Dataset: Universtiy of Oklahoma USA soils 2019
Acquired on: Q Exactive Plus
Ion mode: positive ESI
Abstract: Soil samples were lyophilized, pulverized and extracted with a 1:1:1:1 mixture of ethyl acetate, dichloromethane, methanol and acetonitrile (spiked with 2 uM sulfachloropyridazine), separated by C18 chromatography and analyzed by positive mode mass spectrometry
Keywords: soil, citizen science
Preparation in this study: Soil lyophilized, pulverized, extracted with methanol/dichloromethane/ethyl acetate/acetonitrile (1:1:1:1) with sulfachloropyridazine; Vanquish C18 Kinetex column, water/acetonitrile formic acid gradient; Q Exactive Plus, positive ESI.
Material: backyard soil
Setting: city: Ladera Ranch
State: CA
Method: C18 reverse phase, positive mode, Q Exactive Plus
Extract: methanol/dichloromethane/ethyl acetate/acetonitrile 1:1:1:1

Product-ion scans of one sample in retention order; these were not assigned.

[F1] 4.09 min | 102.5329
mz,intensity
56.9655,100
70.0131,12
79.0183,50
88.0235,24

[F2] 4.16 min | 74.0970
mz,intensity
56.0502,13
57.0342,5
57.0706,2
70.5559,2
74.0969,100

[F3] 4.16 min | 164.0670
mz,intensity
56.9654,3
82.0142,19
91.0548,3
100.0246,100
104.0579,3
117.9661,4
118.0350,25
118.0651,6
123.0403,17
140.0298,10
140.9822,13
141.0245,41
141.0510,4
146.0686,3
164.0701,9

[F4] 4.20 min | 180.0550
mz,intensity
54.0346,21
56.9655,100
82.0656,4
94.0234,3
97.9916,38
103.0069,7
116.0019,17
121.0173,3
139.0178,4
159.9916,7
170.0121,6
174.9848,16

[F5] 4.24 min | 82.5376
mz,intensity
52.9065,17
54.0346,42
55.0550,100
56.9655,75

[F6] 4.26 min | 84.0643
mz,intensity
56.0502,100
57.0704,4

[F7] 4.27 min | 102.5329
mz,intensity
56.9655,100
70.0131,12
79.0184,44
88.0235,24

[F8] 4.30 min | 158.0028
mz,intensity
56.9655,5
78.9975,22
97.0079,70
106.9921,61
112.0758,5
112.1121,4
120.0236,6
125.0025,100
130.0080,10
148.0183,12
158.0027,3

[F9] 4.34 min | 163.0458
mz,intensity
80.9455,11
84.9601,5
103.0545,12
105.0337,12
116.9663,17
117.0697,4
122.0190,7
131.0492,17
138.0339,6
139.9821,32
140.0297,100
145.0647,11
163.0459,48

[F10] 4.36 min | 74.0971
mz,intensity
56.0502,13
57.0342,5
57.0705,1
74.0970,100

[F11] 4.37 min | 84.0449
mz,intensity
56.0502,21
84.0448,100

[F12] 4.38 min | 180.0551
mz,intensity
56.9655,100
97.9916,28
105.0338,10
116.0020,14
139.0176,4
174.9848,14

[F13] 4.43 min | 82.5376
mz,intensity
52.9934,12
55.0550,100
56.9654,20

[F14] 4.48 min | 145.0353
mz,intensity
60.9871,5
78.9975,7
97.0079,10
104.0087,4
121.9661,3
122.0193,100
145.0351,10

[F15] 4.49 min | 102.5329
mz,intensity
56.9655,100
70.0132,10
79.0183,45
88.0235,23

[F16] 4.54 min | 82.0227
mz,intensity
56.9655,100
79.0183,10

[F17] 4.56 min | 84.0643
mz,intensity
56.0502,100
57.0706,3
67.0547,3

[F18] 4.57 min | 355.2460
mz,intensity
56.9655,10
67.0548,4
69.0707,3
79.0546,6
81.0703,16
84.9596,3
91.0547,4
93.0699,13
95.0858,17
105.0702,4
107.0856,14
109.1015,10
115.0756,4
119.0856,4
121.1010,15
133.1014,5
135.1167,5
137.0598,13
145.1006,3
147.1166,12
149.1324,4
161.0599,3
161.1321,4
175.1477,6
193.1223,4
203.1784,4
215.1779,3
221.1529,10
255.2094,9
273.2207,6
289.2158,3
291.2311,13
301.2161,5
319.2240,4
323.0889,4
355.2437,100

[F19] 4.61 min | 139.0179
mz,intensity
56.9655,100
69.4622,12
69.4665,27
96.6339,3

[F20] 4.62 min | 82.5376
mz,intensity
55.0550,100
56.9654,36
64.0414,20
71.0649,92
77.0105,26

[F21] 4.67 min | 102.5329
mz,intensity
56.9655,100
70.0131,12
79.0184,44
88.0236,22

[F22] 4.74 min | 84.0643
mz,intensity
56.0502,100
67.0548,4

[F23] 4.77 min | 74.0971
mz,intensity
56.0502,12
57.0342,4
57.0705,1
70.8678,1
74.0969,100

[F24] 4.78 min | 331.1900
mz,intensity
56.9655,5
59.0498,15
81.0702,4
105.0697,4
107.0855,3
117.0696,4
131.0857,5
133.0642,4
133.1007,3
143.0850,5
145.0648,13
157.0642,4
157.1010,8
159.0803,21
161.0959,5
171.0802,11
173.0959,5
183.0796,4
183.1160,3
185.0959,7
187.1122,7
188.0825,6
197.0956,3
203.1064,66
211.1104,4
215.1066,7
224.1189,6
225.1273,13
227.1423,4
229.1212,5
239.1415,5
267.1736,36
285.1468,5
285.1834,11
313.1790,39
331.1884,100

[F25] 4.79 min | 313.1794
mz,intensity
56.9655,7
69.0704,2
81.0701,4
84.9602,7
91.0545,8
93.0700,3
95.0855,4
105.0703,3
107.0855,4
109.1008,2
129.0695,5
131.0851,7
143.0851,3
145.0645,7
152.1428,4
157.1004,5
159.0803,51
171.1162,2
185.0959,50
187.1109,2
192.9100,4
194.1532,7
197.0961,8
197.1313,2
211.1115,15
225.1258,5
236.1649,9
237.1266,2
248.8992,4
252.1497,4
266.9097,3
267.1743,14
281.0797,2
289.9261,4
295.1305,2
313.1778,100

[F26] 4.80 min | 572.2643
mz,intensity
70.0657,100
84.0812,11
572.2628,36

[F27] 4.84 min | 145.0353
mz,intensity
60.9871,4
78.9975,6
97.0079,10
104.0088,4
121.9662,4
122.0193,100
145.0351,13

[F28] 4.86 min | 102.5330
mz,intensity
56.9655,100
70.0131,13
79.0183,48
88.0235,20

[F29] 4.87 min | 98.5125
mz,intensity
56.9655,100
70.0656,3

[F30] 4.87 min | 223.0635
mz,intensity
158.9694,6
174.9845,4
176.9803,100
181.9855,9
194.9909,13
199.9963,78
223.0625,6

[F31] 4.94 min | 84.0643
mz,intensity
56.0502,100
67.0547,3

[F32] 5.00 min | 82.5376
mz,intensity
53.0550,26
55.0549,100
56.9654,24
60.0030,25
64.0561,25
65.0421,24
66.9926,23

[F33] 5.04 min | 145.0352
mz,intensity
60.9871,4
78.9975,7
97.0079,10
104.0087,4
121.9662,6
122.0193,100
145.0351,13

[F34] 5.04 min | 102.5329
mz,intensity
56.9655,100
70.0132,11
79.0183,39
88.0235,24

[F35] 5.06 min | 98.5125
mz,intensity
56.9654,100

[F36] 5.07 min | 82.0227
mz,intensity
56.9655,100
79.0184,5

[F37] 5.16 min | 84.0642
mz,intensity
56.0502,100
69.9995,3
70.0023,17

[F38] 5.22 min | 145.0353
mz,intensity
60.9871,4
78.9976,6
97.0079,11
104.0087,4
121.9663,6
122.0193,100
145.0351,14

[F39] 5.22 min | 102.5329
mz,intensity
56.9655,100
70.0130,9
79.0184,34
88.0235,17

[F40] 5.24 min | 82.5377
mz,intensity
55.0549,100
55.5471,21
66.6614,19
70.1780,66
70.1822,90
